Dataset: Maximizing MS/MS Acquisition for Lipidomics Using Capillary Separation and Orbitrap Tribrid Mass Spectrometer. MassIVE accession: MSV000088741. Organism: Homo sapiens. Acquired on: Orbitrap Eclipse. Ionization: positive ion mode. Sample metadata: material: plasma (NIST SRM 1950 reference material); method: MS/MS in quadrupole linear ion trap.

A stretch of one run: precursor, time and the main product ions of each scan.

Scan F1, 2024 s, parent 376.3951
62.9800 (21), 66.9780 (36), 70.9790 (25), 81.1010 (74), 95.0860 (73), 99.0220 (30), 102.0060 (52), 108.9590 (36), 121.1281 (32), 135.1080 (63), 142.1000 (40), 147.1261 (59), 149.0770 (33), 150.0020 (29), 161.0850 (91), 163.1321 (29), 171.1810 (34), 174.9470 (21), 215.1530 (31), 229.2610 (22), 267.2720 (41), 341.3090 (100)

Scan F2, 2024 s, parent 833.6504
86.0580 (13), 87.0220 (3), 147.0130 (14), 184.1030 (79), 184.9550 (18), 185.9540 (9), 186.9020 (4), 628.4340 (4), 649.6190 (13), 650.5820 (100), 774.6260 (54), 775.2271 (4)

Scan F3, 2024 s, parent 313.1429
54.9530 (27), 56.9330 (38), 69.0550 (16), 71.0581 (28), 81.0461 (25), 91.0001 (47), 92.1030 (29), 93.0390 (17), 95.0590 (14), 97.1210 (24), 111.0500 (20), 121.0061 (62), 139.0591 (100), 149.0051 (40), 150.9531 (14), 157.0480 (10), 185.1090 (28), 187.0610 (9), 203.1450 (88), 226.0970 (24), 226.9440 (13), 297.2320 (10)

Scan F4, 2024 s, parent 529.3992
86.0711 (6), 102.1191 (9), 104.1161 (67), 184.0580 (100), 511.4530 (17)

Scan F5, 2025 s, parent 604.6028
66.9840 (10), 81.0620 (20), 86.1151 (7), 95.0250 (17), 97.0591 (14), 123.1431 (8), 224.0940 (10), 236.2540 (100), 250.2280 (18), 252.2681 (55), 254.2820 (20), 265.1980 (7), 299.1891 (17), 345.2150 (11), 414.8170 (15), 456.6910 (7), 456.9940 (9), 498.7671 (11), 569.3670 (7), 569.6760 (11), 574.5270 (11), 586.5740 (31)

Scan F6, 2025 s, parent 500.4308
59.0101 (4), 74.0820 (100), 139.1160 (4), 185.1361 (4), 203.0841 (13)

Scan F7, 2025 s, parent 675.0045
354.0490 (12), 354.9761 (6), 369.8960 (7), 381.7960 (54), 397.6960 (21), 398.7380 (8), 423.7080 (43), 424.1130 (23), 437.6911 (8), 438.6871 (17), 454.0170 (9), 465.9370 (43), 480.8361 (19), 494.9070 (10), 507.6820 (20), 508.0141 (32), 522.8320 (28), 523.2710 (7), 536.8721 (8), 549.9980 (100), 582.0010 (6), 613.9930 (7)

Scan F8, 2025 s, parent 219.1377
54.9520 (10), 55.8961 (5), 68.9330 (4), 83.0621 (13), 83.9181 (5), 89.0371 (4), 95.0380 (3), 100.0161 (100), 101.0240 (10), 102.0090 (3), 111.0380 (19), 112.0471 (22), 128.9001 (3), 129.9210 (6), 154.8930 (7), 156.0770 (36), 157.9500 (4), 160.1190 (3), 174.0780 (18), 176.0530 (5), 200.0990 (4), 203.0830 (4)

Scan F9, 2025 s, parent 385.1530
72.9970 (13), 74.0660 (13), 91.0170 (14), 98.9320 (17), 149.0760 (28), 151.0840 (12), 166.9631 (18), 220.8721 (14), 223.0780 (55), 225.0051 (48), 226.0580 (18), 227.0110 (100), 238.9270 (41), 241.0140 (45), 275.0190 (11), 297.1330 (14), 298.0391 (20), 299.0770 (16), 301.0360 (28), 331.1490 (11), 358.8660 (10), 359.1811 (14)

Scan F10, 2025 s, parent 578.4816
69.0391 (13), 85.0811 (7), 95.0910 (25), 97.0410 (8), 109.0970 (25), 121.1460 (11), 122.9850 (6), 184.1240 (8), 239.0491 (16), 255.0891 (13), 265.0460 (6), 266.2610 (12), 267.0981 (23), 271.0880 (26), 283.0790 (46), 295.2760 (8), 307.1410 (91), 464.6610 (7), 531.4310 (100), 531.9230 (14), 560.3930 (11), 561.4300 (33)

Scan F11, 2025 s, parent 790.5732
86.0900 (6), 184.0480 (100), 185.0390 (23), 186.0450 (11), 731.4920 (5)

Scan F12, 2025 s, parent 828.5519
146.9550 (4), 184.0141 (100), 185.0121 (5), 623.5330 (4), 645.5950 (33), 769.4741 (14)

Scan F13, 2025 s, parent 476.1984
87.9910 (27), 142.0650 (100), 149.0460 (21), 149.9410 (21), 167.0661 (16), 222.1340 (16), 222.9261 (38), 225.1250 (19), 227.1450 (16), 227.9200 (18), 239.1060 (24), 240.0770 (16), 242.0940 (16), 295.9311 (13), 298.1861 (18), 299.0610 (18), 300.0031 (34), 300.8851 (13), 302.3000 (21), 372.1721 (33), 378.7080 (14), 443.3750 (15)

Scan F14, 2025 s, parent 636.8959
250.2020 (7), 251.1411 (9), 264.2930 (59), 265.3340 (51), 266.2450 (14), 279.3110 (100), 296.3371 (18), 297.3150 (16), 324.3480 (21), 340.3900 (9), 342.3870 (29), 428.7040 (5), 429.7980 (12), 471.8700 (5), 485.6840 (7), 486.7881 (7), 499.7770 (6), 513.9120 (7), 556.0700 (7), 589.6850 (5), 601.6600 (13), 619.6970 (45)

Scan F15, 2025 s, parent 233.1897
58.8970 (46), 68.9510 (58), 81.1000 (25), 83.1020 (29), 95.0780 (60), 101.0640 (37), 105.0210 (46), 107.0310 (50), 109.0301 (34), 121.0160 (53), 135.0230 (72), 145.0721 (46), 149.0790 (56), 159.0460 (34), 173.0450 (58), 176.9430 (70), 177.8930 (88), 187.0810 (42), 191.1480 (89), 205.1900 (54), 215.0331 (100), 217.0180 (53)

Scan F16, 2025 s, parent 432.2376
56.9740 (17), 85.0730 (44), 99.0280 (53), 119.1520 (100), 120.1540 (40), 123.0690 (9), 135.1520 (18), 135.9510 (12), 136.9901 (11), 141.0291 (12), 148.9681 (50), 167.0491 (11), 192.0560 (6), 208.9340 (11), 210.9050 (8), 211.2581 (6), 251.2120 (5), 256.8250 (5), 373.0851 (6), 377.3170 (5), 415.4570 (5), 416.2591 (7)

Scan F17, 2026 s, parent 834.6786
183.9910 (100), 651.5361 (14), 775.5861 (5)

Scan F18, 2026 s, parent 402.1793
54.9400 (6), 73.0471 (9), 91.1090 (7), 99.1011 (100), 100.0900 (34), 129.0140 (12), 148.9350 (12), 156.9880 (9), 167.0960 (12), 171.1000 (20), 185.0630 (10), 221.0401 (17), 222.0050 (28), 225.0820 (49), 226.0201 (41), 228.0220 (7), 239.0470 (25), 240.0140 (30), 295.1370 (10), 296.0440 (38), 299.9200 (11), 314.1600 (17)

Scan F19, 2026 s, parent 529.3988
104.1160 (92), 105.0840 (23), 123.0790 (4), 127.1470 (4), 183.9660 (100), 184.9991 (28), 258.1280 (3), 285.0970 (3), 369.3330 (19), 495.4620 (9), 512.4600 (21)

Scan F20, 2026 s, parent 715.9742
357.0300 (13), 384.8330 (90), 398.7141 (12), 399.7850 (35), 425.6810 (14), 426.8170 (91), 441.6711 (42), 467.8430 (10), 468.8070 (71), 483.8120 (52), 495.8181 (14), 510.9910 (100), 514.7211 (38), 536.8881 (14), 542.8671 (42), 549.9460 (10), 564.0300 (26), 564.7700 (21), 565.0950 (12), 578.9100 (76), 591.9230 (19), 606.1020 (51)

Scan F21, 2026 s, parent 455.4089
56.9110 (10), 71.0450 (21), 93.1221 (10), 111.1090 (12), 123.0741 (21), 129.1171 (8), 135.0411 (7), 143.0911 (8), 149.0691 (36), 167.1900 (23), 176.8600 (7), 185.1030 (9), 195.1310 (11), 210.1360 (7), 213.1980 (17), 231.1890 (100), 284.7510 (17), 311.8950 (6), 357.8490 (8), 381.2801 (7), 426.2690 (15), 437.1581 (18)

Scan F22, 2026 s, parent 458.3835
56.9101 (9), 74.0360 (11), 88.1010 (15), 109.1040 (30), 121.0530 (11), 127.1020 (100), 153.0620 (13), 181.1130 (43), 185.1360 (21), 199.0741 (20), 203.1570 (36), 217.1671 (6), 308.1830 (54), 308.9140 (6), 315.3690 (10), 356.9240 (5), 357.8640 (6), 360.9201 (7), 402.1060 (13), 416.2360 (6), 423.3331 (5), 440.2541 (5)

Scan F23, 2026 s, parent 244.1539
55.0191 (100), 56.9260 (5), 57.9900 (4), 69.0580 (5), 73.0000 (24), 84.9540 (6), 109.0540 (4), 112.0210 (9), 130.0270 (5), 131.9730 (4), 141.0360 (5), 157.9521 (5), 159.9920 (20), 169.9040 (3), 180.0861 (5), 183.9520 (3), 188.0600 (7), 191.1140 (3), 216.0331 (16), 226.1530 (5)

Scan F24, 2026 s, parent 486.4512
60.0350 (100), 83.0570 (7), 102.0200 (20), 111.0610 (5), 201.9751 (5), 222.1240 (5), 227.1810 (5), 238.9131 (5), 242.1240 (6), 246.1190 (5), 286.0000 (6), 336.1380 (5), 357.7591 (9), 358.7980 (20), 373.6720 (5), 375.0850 (8), 402.7730 (20), 422.1370 (5), 427.2870 (5), 430.4460 (11), 433.3351 (6), 468.5070 (8)

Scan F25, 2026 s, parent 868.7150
86.0620 (10), 124.9780 (3), 146.9451 (3), 184.0630 (100), 600.4820 (5), 783.6690 (9), 809.7300 (4), 810.5671 (3)

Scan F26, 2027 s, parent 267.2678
54.9970 (23), 56.9951 (100), 67.0201 (10), 68.9631 (20), 71.0851 (13), 81.0281 (17), 83.1150 (15), 94.9860 (26), 97.0800 (21), 99.0600 (15), 101.1171 (16), 109.1090 (27), 111.0730 (11), 120.9630 (11), 122.9550 (10), 147.1141 (13), 148.9491 (13), 151.1800 (16), 161.0140 (12), 165.1461 (18), 207.1090 (11), 249.0510 (13)

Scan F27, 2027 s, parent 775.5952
71.0550 (4), 86.0620 (25), 146.9341 (47), 184.0870 (89), 184.8700 (7), 185.1780 (7), 239.1501 (4), 314.2541 (51), 315.3411 (94), 384.6731 (4), 426.7141 (4), 510.9260 (11), 514.8110 (4), 542.7180 (4), 570.6600 (38), 578.9141 (5), 591.9260 (4), 592.5640 (100), 605.9810 (5), 651.6430 (7), 716.5340 (64), 775.5870 (59)

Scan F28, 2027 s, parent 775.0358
184.0961 (18), 221.0400 (7), 225.0600 (4), 314.3610 (65), 315.3430 (100), 355.7020 (4), 383.8990 (8), 398.6940 (6), 425.9720 (11), 467.8910 (13), 482.8320 (8), 483.8740 (4), 509.9630 (13), 513.7640 (14), 541.9700 (13), 551.9020 (4), 577.9100 (10), 590.9380 (8), 592.4880 (4), 604.8730 (5), 605.2191 (6), 715.0530 (15)

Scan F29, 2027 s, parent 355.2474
72.9731 (71), 80.9750 (4), 90.9810 (65), 95.0400 (8), 109.1340 (6), 111.0970 (5), 123.1360 (8), 133.0430 (4), 147.0430 (5), 149.0430 (5), 161.0451 (4), 165.0681 (7), 189.0450 (4), 221.0851 (5), 231.2560 (4), 239.0471 (5), 249.0870 (18), 267.1920 (18), 268.9871 (16), 277.1660 (10), 285.0430 (100), 337.1521 (5)

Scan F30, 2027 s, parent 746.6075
85.9900 (3), 184.1010 (100), 185.0530 (18), 287.2980 (7), 623.5131 (12)

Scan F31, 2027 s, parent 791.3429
86.1080 (4), 147.0221 (5), 184.0891 (100), 315.3490 (23), 651.4630 (4), 668.7081 (46), 733.5270 (4), 775.3770 (6)

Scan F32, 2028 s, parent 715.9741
383.8060 (11), 384.9661 (13), 385.7720 (42), 399.7140 (19), 426.8111 (23), 427.7420 (53), 428.2400 (11), 442.6950 (22), 469.7210 (69), 483.8611 (18), 484.7830 (18), 510.8551 (21), 511.9840 (100), 514.7510 (13), 515.7880 (27), 543.7880 (36), 550.9741 (12), 564.9660 (13), 565.7500 (14), 579.9140 (60), 592.9160 (13), 607.0131 (53)

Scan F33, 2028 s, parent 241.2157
54.9770 (49), 56.9121 (100), 66.9470 (19), 68.9921 (61), 71.0930 (26), 83.0281 (38), 85.0811 (24), 93.0421 (20), 95.0890 (40), 97.0730 (48), 105.0280 (38), 111.0190 (41), 113.9900 (22), 120.9870 (34), 125.0300 (22), 139.0110 (25), 149.1250 (22), 156.9580 (20), 163.0531 (26), 185.0921 (26), 213.0790 (23), 223.0900 (60)

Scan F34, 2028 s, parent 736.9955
184.0630 (49), 186.1331 (24), 384.7020 (25), 385.0490 (24), 426.8581 (41), 440.7941 (21), 441.7540 (47), 468.9781 (79), 481.9050 (19), 483.7880 (20), 510.9190 (55), 514.8560 (30), 525.9730 (37), 538.0130 (19), 540.7971 (21), 552.8981 (100), 553.2811 (16), 577.7860 (17), 584.8411 (26), 617.0610 (20), 619.7131 (53), 658.8990 (80)

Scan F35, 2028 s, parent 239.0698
54.9381 (13), 56.9830 (45), 68.9850 (12), 70.9861 (13), 73.0480 (31), 81.0750 (17), 89.0090 (45), 91.0721 (61), 95.0290 (24), 97.1170 (16), 104.9650 (45), 109.0780 (12), 119.0760 (15), 121.1071 (11), 123.1280 (23), 133.0570 (19), 137.0211 (14), 147.1150 (13), 151.0340 (12), 197.1490 (12), 211.1031 (11), 221.0851 (100)

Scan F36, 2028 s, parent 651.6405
266.2960 (6), 338.3690 (100), 356.3040 (10), 551.9581 (8), 633.6920 (28)

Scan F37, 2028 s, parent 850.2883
73.0331 (14), 148.9901 (32), 167.0480 (32), 184.0630 (25), 221.0910 (65), 222.0480 (35), 223.0600 (45), 225.0621 (81), 226.0840 (36), 227.0880 (67), 228.1180 (14), 239.0820 (100), 240.0990 (54), 241.0611 (61), 241.9801 (16), 295.0980 (31), 296.1270 (28), 297.0790 (38), 299.0461 (45), 299.9990 (36), 300.9961 (49), 371.1550 (25)

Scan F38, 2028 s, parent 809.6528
86.0741 (7), 146.9460 (7), 184.0320 (100), 185.0390 (13), 604.4971 (6), 626.5961 (23), 750.5831 (15)

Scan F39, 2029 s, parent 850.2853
149.0421 (20), 167.0270 (29), 183.9830 (23), 221.1070 (42), 222.0320 (27), 223.0500 (39), 225.0531 (60), 226.0020 (39), 227.0910 (50), 228.0860 (20), 239.0740 (58), 239.9940 (35), 241.0661 (49), 242.0730 (22), 296.1090 (17), 297.1210 (25), 299.1350 (35), 300.0861 (29), 301.0660 (41), 302.0001 (19), 668.6611 (100), 792.7760 (78)

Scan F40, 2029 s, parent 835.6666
86.1021 (7), 184.0291 (100), 184.9420 (4), 653.6281 (18), 777.7670 (10)

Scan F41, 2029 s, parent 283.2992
55.0111 (11), 88.0031 (34), 142.0370 (100)

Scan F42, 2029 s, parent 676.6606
184.0920 (39), 280.2151 (11), 292.2960 (7), 308.2210 (8), 310.3280 (14), 328.3280 (6), 356.9760 (13), 371.7870 (6), 384.7761 (71), 399.8460 (12), 400.1680 (7), 400.7870 (25), 426.8491 (73), 441.7530 (33), 468.8481 (77), 483.7371 (24), 510.9530 (82), 525.9010 (47), 553.0341 (100), 557.9161 (8), 585.1450 (10), 658.7711 (75)

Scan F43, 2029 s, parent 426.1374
56.9730 (7), 58.9510 (6), 99.0611 (5), 101.0580 (16), 202.1010 (6), 229.0170 (79), 268.2460 (4), 271.0381 (42), 288.9550 (5), 348.8850 (6), 349.2540 (11), 354.7050 (6), 355.2531 (10), 355.7690 (100), 357.2271 (5), 370.0800 (8), 383.6500 (24), 384.1190 (13), 385.2461 (7), 391.2620 (6), 397.7600 (5), 409.4120 (4)

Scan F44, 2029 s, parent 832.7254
86.0421 (10), 124.9900 (3), 146.9510 (11), 184.0390 (100), 184.9731 (21), 186.0401 (10), 627.5361 (5), 649.6080 (49), 773.5850 (17)

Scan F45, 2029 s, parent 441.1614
99.0171 (100), 108.9940 (4), 153.0410 (4), 158.9790 (10), 181.1051 (3), 352.0390 (36), 356.7050 (7), 370.7371 (5), 381.2211 (10), 385.1820 (5)

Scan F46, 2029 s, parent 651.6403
266.2250 (8), 267.2550 (11), 338.3411 (72), 339.3141 (62), 356.3430 (8), 356.6810 (7), 384.8960 (12), 398.9641 (7), 426.7130 (25), 427.1210 (9), 468.8590 (44), 483.8000 (20), 510.8091 (74), 514.9191 (9), 525.6550 (7), 526.0081 (35), 552.9210 (100), 553.5660 (9), 585.0001 (36), 616.4880 (7), 634.4180 (7), 634.7280 (60)

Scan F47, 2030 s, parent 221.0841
44.9020 (4), 56.9901 (5), 73.0751 (15), 73.9071 (3), 74.9780 (6), 91.0950 (16), 92.9790 (11), 95.0830 (3), 109.0230 (3), 121.0721 (4), 148.9821 (100), 163.0901 (4), 167.0210 (3), 177.0361 (3), 181.0040 (4), 208.9930 (7)

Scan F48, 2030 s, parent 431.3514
57.0361 (16), 71.0520 (11), 73.0080 (19), 82.9931 (11), 91.0251 (13), 95.1060 (14), 109.1110 (10), 149.0670 (10), 151.0620 (18), 165.1480 (10), 166.0070 (17), 166.9860 (100), 175.1120 (12), 189.0560 (11), 193.2040 (12), 207.0921 (37), 213.1090 (11), 221.1250 (14), 235.1451 (12), 361.0450 (73), 413.3110 (12), 431.3541 (91)

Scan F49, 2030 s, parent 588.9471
264.2031 (12), 354.7461 (19), 355.8130 (100), 359.4071 (8), 370.7510 (35), 386.7920 (14), 387.6970 (13), 387.9990 (17), 397.0270 (8), 397.8250 (51), 412.7320 (23), 428.6520 (20), 429.4791 (18), 429.9450 (24), 439.2620 (8), 439.6590 (20), 440.1140 (32), 471.7570 (24), 482.0060 (8), 513.8810 (8), 555.8890 (16), 576.4460 (8)

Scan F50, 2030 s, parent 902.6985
85.0680 (4), 146.9861 (12), 184.0860 (45), 603.6030 (5), 697.7230 (21), 719.7240 (60), 843.6860 (100)

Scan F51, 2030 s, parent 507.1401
73.9801 (10), 81.0060 (7), 89.0780 (7), 104.0770 (15), 123.0130 (100), 184.0370 (9), 258.9561 (6), 305.3260 (5), 327.3270 (5), 353.9240 (24), 367.8680 (7), 381.4281 (20), 381.8540 (66), 382.3100 (7), 383.2151 (7), 411.0350 (6), 412.0990 (27), 413.0260 (7), 420.1100 (7), 423.7471 (14), 465.7420 (9), 490.8351 (5)

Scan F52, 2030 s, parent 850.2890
149.0370 (52), 167.0461 (33), 184.0851 (47), 221.0661 (55), 222.0770 (42), 223.1171 (64), 224.0210 (27), 225.0580 (84), 226.0460 (43), 227.0660 (92), 228.0350 (40), 239.0530 (74), 240.0980 (75), 241.0690 (100), 242.0070 (43), 297.2130 (46), 299.1070 (44), 300.0550 (37), 301.0190 (67), 302.1590 (27), 669.7291 (42), 793.6600 (42)

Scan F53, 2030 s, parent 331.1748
54.9570 (7), 56.9780 (14), 68.9150 (7), 71.0160 (10), 81.0360 (5), 85.1121 (7), 91.0940 (13), 92.0161 (7), 95.0421 (6), 97.1060 (6), 98.9950 (100), 107.9810 (13), 109.0781 (6), 116.8900 (5), 148.9610 (9), 174.8280 (4), 177.1010 (4), 191.2310 (4), 271.0210 (7), 275.0261 (7), 289.0980 (4), 313.2891 (13)

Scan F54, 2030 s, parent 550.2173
166.9951 (5), 221.0840 (8), 221.9431 (5), 223.0820 (3), 224.1080 (4), 226.9401 (4), 239.0770 (8), 239.8770 (5), 240.2401 (3), 241.1390 (9), 242.2430 (3), 296.0620 (3), 297.0640 (4), 357.0990 (8), 371.9980 (4), 384.7420 (100), 426.7610 (54), 440.2251 (4), 441.2541 (5), 468.8470 (35), 497.2820 (6), 510.9920 (16)

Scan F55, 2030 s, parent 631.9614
250.2621 (16), 262.2310 (80), 263.2080 (70), 264.2030 (100), 280.1400 (10), 281.2080 (12), 368.2661 (8), 381.7541 (16), 382.7510 (9), 396.9710 (8), 397.8460 (7), 423.9641 (9), 424.9550 (9), 465.7591 (13), 466.7870 (12), 480.8350 (9), 481.9180 (11), 507.9530 (13), 508.8721 (10), 523.0110 (15), 549.7770 (9), 550.0800 (22)

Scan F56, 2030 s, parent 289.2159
56.8961 (14), 69.0061 (10), 71.0340 (9), 80.9730 (8), 85.0020 (9), 95.1030 (10), 96.9240 (16), 99.0160 (20), 106.9710 (13), 120.8860 (15), 133.1100 (15), 135.0200 (15), 145.0831 (9), 149.1250 (14), 159.0470 (14), 160.9980 (8), 163.0851 (13), 174.9810 (9), 214.9931 (10), 228.9901 (24), 271.1760 (40), 289.2200 (100)

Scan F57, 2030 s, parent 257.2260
55.0100 (21), 56.9950 (100), 69.0030 (29), 70.9510 (34), 81.0220 (34), 82.9480 (29), 89.0770 (19), 95.0810 (32), 97.0780 (34), 108.0170 (46), 109.0671 (34), 111.0510 (24), 133.0160 (22), 136.0910 (37), 137.1180 (20), 142.1691 (19), 158.9050 (22), 173.2220 (21), 183.0950 (40), 201.0820 (32), 214.9800 (18), 239.1491 (21)

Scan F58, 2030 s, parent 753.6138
86.0551 (3), 184.0081 (100), 185.0650 (26), 186.0610 (13), 570.5530 (7)

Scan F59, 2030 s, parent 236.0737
55.9690 (10), 56.9680 (26), 57.9950 (8), 58.9821 (4), 76.9460 (11), 95.0920 (47), 97.0911 (4), 103.9530 (23), 105.0261 (11), 107.1020 (4), 121.1501 (3), 123.1330 (3), 133.1120 (8), 134.9840 (4), 140.9610 (51), 149.1630 (3), 158.9710 (3), 171.0251 (5), 179.0360 (10), 180.0830 (25), 218.0091 (5), 219.0540 (100)

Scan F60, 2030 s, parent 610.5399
71.0180 (10), 72.9240 (18), 81.0100 (7), 123.0900 (8), 221.1510 (13), 239.0480 (20), 285.1710 (22), 298.8470 (11), 299.2561 (15), 311.2470 (29), 313.3141 (68), 337.2570 (50), 339.3860 (18), 344.9041 (12), 346.3260 (11), 355.0210 (100), 370.9320 (6), 554.4941 (6), 575.5330 (64), 576.0891 (8), 592.3281 (10), 592.7250 (11)

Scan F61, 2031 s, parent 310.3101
56.9201 (39), 58.9671 (66), 59.9460 (17), 69.0870 (30), 71.1030 (12), 80.9391 (12), 82.9680 (22), 85.0250 (12), 95.1081 (17), 97.0961 (38), 100.1140 (9), 101.0490 (100), 107.0020 (10), 109.0720 (11), 123.0100 (16), 131.0860 (9), 135.1470 (20), 137.1510 (9), 179.0341 (11), 250.0490 (13), 275.3240 (19), 293.2400 (11)

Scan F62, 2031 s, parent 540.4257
85.0291 (4), 89.0020 (7), 102.0791 (6), 123.0650 (17), 133.1220 (3), 151.0441 (3), 283.2701 (13), 283.9800 (6), 284.8491 (4), 298.3410 (4), 300.2090 (6), 301.0470 (8), 327.1770 (7), 340.2550 (100), 419.1241 (4), 422.4131 (4), 522.1010 (4), 522.6000 (3)

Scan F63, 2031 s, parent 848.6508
73.0111 (15), 149.0750 (44), 167.0531 (36), 221.1700 (82), 222.1281 (28), 223.1380 (24), 225.0880 (100), 226.0550 (29), 227.0520 (42), 238.8890 (61), 239.2421 (63), 240.0790 (42), 241.0980 (31), 295.1720 (42), 296.1050 (19), 297.1100 (20), 299.0970 (62), 300.0700 (27), 301.0730 (30), 369.1680 (21), 370.0780 (13), 371.1180 (18)
